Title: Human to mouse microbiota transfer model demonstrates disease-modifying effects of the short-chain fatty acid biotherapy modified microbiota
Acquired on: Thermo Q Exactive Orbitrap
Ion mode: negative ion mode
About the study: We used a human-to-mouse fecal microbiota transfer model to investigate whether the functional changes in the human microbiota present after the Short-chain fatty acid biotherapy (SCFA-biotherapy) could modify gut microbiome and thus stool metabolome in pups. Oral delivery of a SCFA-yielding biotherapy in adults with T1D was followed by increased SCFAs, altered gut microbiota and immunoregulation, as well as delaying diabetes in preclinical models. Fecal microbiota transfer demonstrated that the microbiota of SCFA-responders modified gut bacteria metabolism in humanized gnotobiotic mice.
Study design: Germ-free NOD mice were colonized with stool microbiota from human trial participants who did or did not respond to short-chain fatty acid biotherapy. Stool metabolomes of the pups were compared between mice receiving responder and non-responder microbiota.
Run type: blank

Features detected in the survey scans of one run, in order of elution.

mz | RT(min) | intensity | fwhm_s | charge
525.7883 | 15.00 | 3.4e4 | 10 | -
316.8695 | 15.02 | 8.1e4 | 20 | -
159.0664 | 15.02 | 3.4e4 | 133 | -
134.0622 | 15.04 | 4.0e4 | 16 | -
236.0554 | 15.04 | 3.7e4 | 22 | -
100.9921 | 15.04 | 3.6e4 | 23 | -
214.0476 | 15.04 | 3.4e4 | 15 | -
174.0546 | 15.05 | 1.1e5 | 15 | -
399.8295 | 15.05 | 4.2e4 | 48 | -
558.7758 | 15.05 | 3.8e4 | 24 | -
151.0694 | 15.07 | 1.0e5 | 13 | -
151.0758 | 15.07 | 4.1e4 | 18 | -
360.8512 | 15.08 | 8.0e4 | 25 | -
538.7799 | 15.08 | 5.0e4 | 35 | -
413.8331 | 15.10 | 7.7e4 | 28 | -
380.8474 | 15.10 | 5.7e4 | 28 | -
474.8021 | 15.10 | 5.3e4 | 38 | -
430.8208 | 15.10 | 5.1e4 | 36 | -
357.8424 | 15.12 | 7.6e4 | 36 | -
452.8129 | 15.12 | 5.6e4 | 40 | -
307.8694 | 15.12 | 3.7e4 | 39 | -
296.8726 | 15.13 | 7.5e4 | 30 | -
346.8474 | 15.13 | 6.1e4 | 34 | -
578.7713 | 15.13 | 4.2e4 | 34 | -
556.7799 | 15.13 | 4.1e4 | 41 | -
377.8394 | 15.15 | 6.1e4 | 18 | -
372.8803 | 15.15 | 3.7e4 | 9 | -
450.8160 | 15.16 | 1.3e5 | 46 | -
616.7409 | 15.16 | 4.1e4 | 39 | -
407.8179 | 15.16 | 3.5e4 | 33 | -
722.7029 | 15.16 | 3.3e4 | 8 | -
516.7899 | 15.18 | 1.4e5 | 46 | -
322.8718 | 15.18 | 6.2e4 | 45 | -
463.8067 | 15.18 | 4.9e4 | 23 | -
441.8155 | 15.18 | 4.4e4 | 24 | -
190.9188 | 15.18 | 4.3e4 | 82 | -
449.8027 | 15.18 | 3.6e4 | 30 | -
378.8304 | 15.18 | 3.4e4 | 41 | -
644.7415 | 15.18 | 3.3e4 | 27 | -
638.7278 | 15.19 | 6.7e4 | 33 | -
